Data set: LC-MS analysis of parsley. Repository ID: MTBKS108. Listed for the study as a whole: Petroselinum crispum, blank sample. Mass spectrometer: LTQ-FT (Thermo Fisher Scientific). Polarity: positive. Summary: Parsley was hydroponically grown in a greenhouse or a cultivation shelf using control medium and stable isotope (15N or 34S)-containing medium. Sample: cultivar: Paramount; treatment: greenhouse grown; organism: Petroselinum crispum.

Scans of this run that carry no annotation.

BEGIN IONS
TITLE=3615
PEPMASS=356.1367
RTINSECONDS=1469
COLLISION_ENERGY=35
176.005 143
177.025 203
194.054 999
225.083 107
327.372 58
338.327 218
END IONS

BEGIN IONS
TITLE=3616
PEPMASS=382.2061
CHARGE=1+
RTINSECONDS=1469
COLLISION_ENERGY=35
132.027 999
132.994 42
134.116 44
366.171 168
END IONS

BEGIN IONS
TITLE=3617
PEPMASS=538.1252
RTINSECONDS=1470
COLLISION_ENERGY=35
231.150 54
306.126 98
317.121 67
334.031 999
408.987 632
520.131 135
END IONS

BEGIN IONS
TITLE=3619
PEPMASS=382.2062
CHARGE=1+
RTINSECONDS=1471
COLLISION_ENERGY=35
131.984 999
END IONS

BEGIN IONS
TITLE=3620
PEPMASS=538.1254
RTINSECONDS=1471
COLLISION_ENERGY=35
230.960 59
306.057 107
317.076 45
334.115 999
409.115 664
520.166 123
END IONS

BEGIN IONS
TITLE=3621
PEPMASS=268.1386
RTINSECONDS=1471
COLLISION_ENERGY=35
126.052 92
136.027 173
151.930 54
170.051 999
182.060 43
227.108 58
232.111 192
233.074 155
249.990 784
250.882 616
END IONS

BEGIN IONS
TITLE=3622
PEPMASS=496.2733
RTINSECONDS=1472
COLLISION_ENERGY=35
166.863 119
201.033 43
236.894 440
267.010 114
293.194 49
302.887 68
313.980 57
321.106 235
331.173 44
334.202 134
335.404 91
349.187 76
350.130 72
364.977 170
366.991 125
367.895 68
382.976 46
460.197 85
477.928 999
END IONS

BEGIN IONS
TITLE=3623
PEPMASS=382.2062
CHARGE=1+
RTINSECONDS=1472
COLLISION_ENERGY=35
131.998 478
133.012 300
203.170 55
221.050 87
226.995 49
245.208 54
263.096 532
347.173 130
348.082 48
365.141 999
END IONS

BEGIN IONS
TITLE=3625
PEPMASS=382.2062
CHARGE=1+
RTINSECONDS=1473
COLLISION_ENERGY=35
132.088 999
END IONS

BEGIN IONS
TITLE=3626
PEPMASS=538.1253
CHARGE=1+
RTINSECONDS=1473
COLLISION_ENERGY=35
231.154 63
306.011 110
317.040 52
333.982 999
409.132 774
520.144 121
END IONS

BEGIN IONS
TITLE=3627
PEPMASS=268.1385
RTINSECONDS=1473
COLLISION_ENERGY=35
88.972 442
125.949 144
135.930 232
151.167 48
151.968 42
169.930 875
178.097 52
182.029 59
196.160 40
212.198 42
215.023 44
224.046 45
232.067 236
233.002 141
240.213 53
250.212 999
251.047 250
252.976 40
END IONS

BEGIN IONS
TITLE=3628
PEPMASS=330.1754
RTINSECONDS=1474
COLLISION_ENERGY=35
132.046 49
150.072 65
151.007 237
167.969 91
286.161 87
312.272 999
312.962 714
END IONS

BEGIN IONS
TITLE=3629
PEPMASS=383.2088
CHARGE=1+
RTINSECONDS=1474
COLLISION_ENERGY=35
131.992 268
133.075 138
144.975 50
203.113 54
217.193 46
221.132 76
245.077 73
263.101 500
329.202 50
347.182 120
348.103 54
365.093 999
END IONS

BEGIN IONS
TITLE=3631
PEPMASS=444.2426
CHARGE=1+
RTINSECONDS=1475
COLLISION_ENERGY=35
150.969 999
312.850 455
END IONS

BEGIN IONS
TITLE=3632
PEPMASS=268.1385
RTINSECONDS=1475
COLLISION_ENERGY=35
89.010 425
135.932 133
151.953 82
169.967 905
182.166 47
220.112 47
221.950 105
226.968 51
232.122 309
233.065 181
240.129 63
250.021 999
250.867 733
252.004 52
253.077 72
END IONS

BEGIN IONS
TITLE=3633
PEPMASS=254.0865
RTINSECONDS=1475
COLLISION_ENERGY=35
194.172 203
195.126 114
206.077 42
208.150 199
210.110 45
211.941 52
217.769 41
218.852 913
235.947 504
236.800 999
END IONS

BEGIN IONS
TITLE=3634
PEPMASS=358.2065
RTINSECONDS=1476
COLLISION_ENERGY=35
150.996 999
312.310 50
313.036 151
END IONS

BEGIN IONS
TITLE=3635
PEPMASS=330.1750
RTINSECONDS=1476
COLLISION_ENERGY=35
106.070 51
151.089 234
168.164 85
312.237 999
312.917 960
END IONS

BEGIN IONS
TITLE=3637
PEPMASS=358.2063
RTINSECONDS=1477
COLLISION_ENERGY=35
151.050 999
312.930 144
END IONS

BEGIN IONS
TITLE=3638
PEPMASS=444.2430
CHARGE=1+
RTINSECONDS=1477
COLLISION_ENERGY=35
151.067 999
312.188 57
312.927 402
END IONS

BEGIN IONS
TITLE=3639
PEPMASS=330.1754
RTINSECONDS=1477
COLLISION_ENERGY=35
150.013 41
150.976 126
167.998 54
284.160 44
294.863 57
312.732 999
END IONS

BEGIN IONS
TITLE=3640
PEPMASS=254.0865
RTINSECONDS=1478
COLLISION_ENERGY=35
165.213 72
171.851 56
182.230 58
193.994 160
195.184 168
206.199 71
208.110 350
218.063 171
219.016 713
226.106 68
235.881 596
236.797 999
END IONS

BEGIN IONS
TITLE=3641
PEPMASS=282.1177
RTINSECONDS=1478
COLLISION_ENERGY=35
132.117 478
135.022 177
136.037 99
138.975 248
149.171 125
165.096 368
174.024 89
177.226 103
186.949 99
193.037 254
199.925 734
214.052 108
219.058 552
219.815 282
223.030 157
235.858 999
238.225 120
238.920 109
240.138 237
246.101 103
252.082 146
258.837 465
259.745 480
264.101 801
265.208 498
266.103 236
267.171 120
267.998 210
END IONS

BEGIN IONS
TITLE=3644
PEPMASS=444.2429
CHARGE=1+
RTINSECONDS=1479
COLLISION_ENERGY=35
151.049 999
312.211 51
313.006 473
END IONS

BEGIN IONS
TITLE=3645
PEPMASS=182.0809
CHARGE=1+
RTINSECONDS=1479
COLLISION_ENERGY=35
135.999 246
164.988 999
END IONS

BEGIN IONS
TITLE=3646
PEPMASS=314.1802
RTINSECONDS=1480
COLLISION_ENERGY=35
132.143 236
134.888 278
151.911 90
182.054 59
225.151 55
233.183 51
239.066 51
254.251 43
271.063 50
272.755 43
278.950 476
286.320 354
296.018 784
296.768 999
299.838 57
304.905 71
305.942 60
END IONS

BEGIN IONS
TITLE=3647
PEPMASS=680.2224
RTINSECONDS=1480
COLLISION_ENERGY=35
244.858 67
255.057 286
280.893 135
299.014 391
307.023 302
322.773 113
365.019 516
377.304 156
397.725 59
416.436 75
454.727 224
470.484 75
472.432 121
478.566 247
484.250 78
488.976 74
498.986 127
516.565 67
518.160 104
548.591 132
550.811 79
600.195 163
608.143 134
627.405 144
636.071 92
644.361 80
662.404 999
663.373 82
END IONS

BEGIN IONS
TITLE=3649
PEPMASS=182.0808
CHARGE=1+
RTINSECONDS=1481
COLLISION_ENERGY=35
135.977 247
164.977 999
END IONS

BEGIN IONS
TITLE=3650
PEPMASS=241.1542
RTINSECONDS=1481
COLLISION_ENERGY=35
84.002 222
97.996 46
128.013 292
144.092 148
164.059 72
196.011 999
213.082 49
223.007 302
END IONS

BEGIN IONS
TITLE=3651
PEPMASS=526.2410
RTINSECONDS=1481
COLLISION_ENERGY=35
165.065 142
182.067 999
183.022 84
210.957 44
285.128 74
327.294 71
345.113 109
363.238 42
364.164 176
373.939 46
375.066 75
378.059 41
408.038 176
416.044 56
463.070 49
466.777 152
507.145 144
508.262 197
END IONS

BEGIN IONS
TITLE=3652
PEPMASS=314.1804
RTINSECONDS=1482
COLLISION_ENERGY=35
132.007 253
134.912 267
152.120 100
182.028 97
217.152 41
224.926 62
249.729 59
268.289 54
268.977 68
271.204 145
272.088 58
278.899 472
286.315 388
296.224 999
296.976 804
300.020 80
308.206 51
END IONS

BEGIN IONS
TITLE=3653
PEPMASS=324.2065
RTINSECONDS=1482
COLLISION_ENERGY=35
268.127 999
END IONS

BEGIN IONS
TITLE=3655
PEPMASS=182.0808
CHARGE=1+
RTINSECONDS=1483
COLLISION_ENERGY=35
136.044 252
164.952 999
END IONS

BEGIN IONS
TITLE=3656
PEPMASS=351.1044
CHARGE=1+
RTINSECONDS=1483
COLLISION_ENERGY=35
188.039 77
209.148 48
219.187 79
283.146 83
289.091 40
307.107 62
314.752 81
318.092 49
318.891 169
333.197 999
341.713 119
END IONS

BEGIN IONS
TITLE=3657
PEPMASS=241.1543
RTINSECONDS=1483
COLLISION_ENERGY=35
83.998 243
128.052 323
144.070 165
164.049 45
167.941 45
195.996 999
213.129 64
223.024 209
END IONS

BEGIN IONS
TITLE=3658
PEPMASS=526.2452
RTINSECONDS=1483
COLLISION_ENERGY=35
164.978 211
181.982 999
300.373 59
408.269 57
411.178 41
508.145 93
END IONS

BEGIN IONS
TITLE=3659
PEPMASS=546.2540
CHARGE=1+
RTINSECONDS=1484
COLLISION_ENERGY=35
165.011 153
182.053 999
365.141 64
527.597 230
528.278 196
END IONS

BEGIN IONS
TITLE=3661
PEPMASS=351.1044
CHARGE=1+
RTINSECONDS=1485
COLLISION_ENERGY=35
219.089 171
289.066 91
292.207 42
319.014 77
332.141 69
333.164 999
334.320 44
341.773 56
END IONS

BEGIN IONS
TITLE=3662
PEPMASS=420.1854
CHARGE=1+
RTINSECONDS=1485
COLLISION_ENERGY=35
136.022 74
164.968 152
181.974 999
END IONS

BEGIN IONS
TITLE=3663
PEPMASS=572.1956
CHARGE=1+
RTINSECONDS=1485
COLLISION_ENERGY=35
165.065 135
181.948 999
END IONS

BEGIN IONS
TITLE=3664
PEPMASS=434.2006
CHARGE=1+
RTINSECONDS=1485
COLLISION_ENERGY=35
136.097 59
165.070 138
182.107 739
185.108 64
203.127 189
213.029 104
287.120 76
302.123 999
308.061 40
317.276 58
335.154 738
344.097 243
345.144 338
END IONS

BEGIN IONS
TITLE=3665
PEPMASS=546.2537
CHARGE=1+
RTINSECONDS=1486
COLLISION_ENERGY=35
165.015 138
181.954 999
344.252 44
528.006 462
END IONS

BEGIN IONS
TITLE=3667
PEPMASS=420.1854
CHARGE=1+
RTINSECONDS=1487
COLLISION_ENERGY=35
136.073 73
165.003 141
181.985 999
END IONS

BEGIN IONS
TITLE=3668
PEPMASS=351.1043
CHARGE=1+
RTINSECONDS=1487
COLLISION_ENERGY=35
307.109 105
333.193 999
END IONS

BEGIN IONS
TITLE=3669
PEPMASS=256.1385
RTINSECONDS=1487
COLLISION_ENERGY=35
116.083 69
130.109 445
153.896 54
166.187 43
186.134 63
190.186 61
192.073 56
196.056 103
210.088 850
211.992 177
214.920 232
221.081 124
226.129 55
228.091 127
229.102 51
238.102 824
239.062 999
END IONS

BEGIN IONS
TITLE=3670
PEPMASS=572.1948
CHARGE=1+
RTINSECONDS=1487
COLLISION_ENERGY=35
164.947 89
182.003 999
END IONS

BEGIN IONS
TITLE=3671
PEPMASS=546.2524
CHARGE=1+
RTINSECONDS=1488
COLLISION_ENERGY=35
165.044 146
181.975 999
344.129 49
365.172 44
527.902 390
END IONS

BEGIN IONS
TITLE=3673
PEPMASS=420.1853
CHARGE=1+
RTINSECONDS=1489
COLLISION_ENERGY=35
135.991 66
164.921 152
181.977 999
END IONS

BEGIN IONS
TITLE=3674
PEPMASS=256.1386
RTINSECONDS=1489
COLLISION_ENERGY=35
123.902 126
130.106 240
197.215 42
207.091 63
209.964 797
212.143 175
214.246 125
215.114 105
220.029 141
221.050 54
225.858 47
228.202 164
238.135 860
239.017 999
END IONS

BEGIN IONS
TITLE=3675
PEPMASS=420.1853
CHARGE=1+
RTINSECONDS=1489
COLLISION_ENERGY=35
135.956 73
137.116 53
164.930 81
165.968 165
182.074 999
183.095 733
403.222 75
END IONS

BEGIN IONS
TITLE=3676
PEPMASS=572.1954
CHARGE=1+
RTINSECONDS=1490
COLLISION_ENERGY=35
164.990 133
182.076 999
END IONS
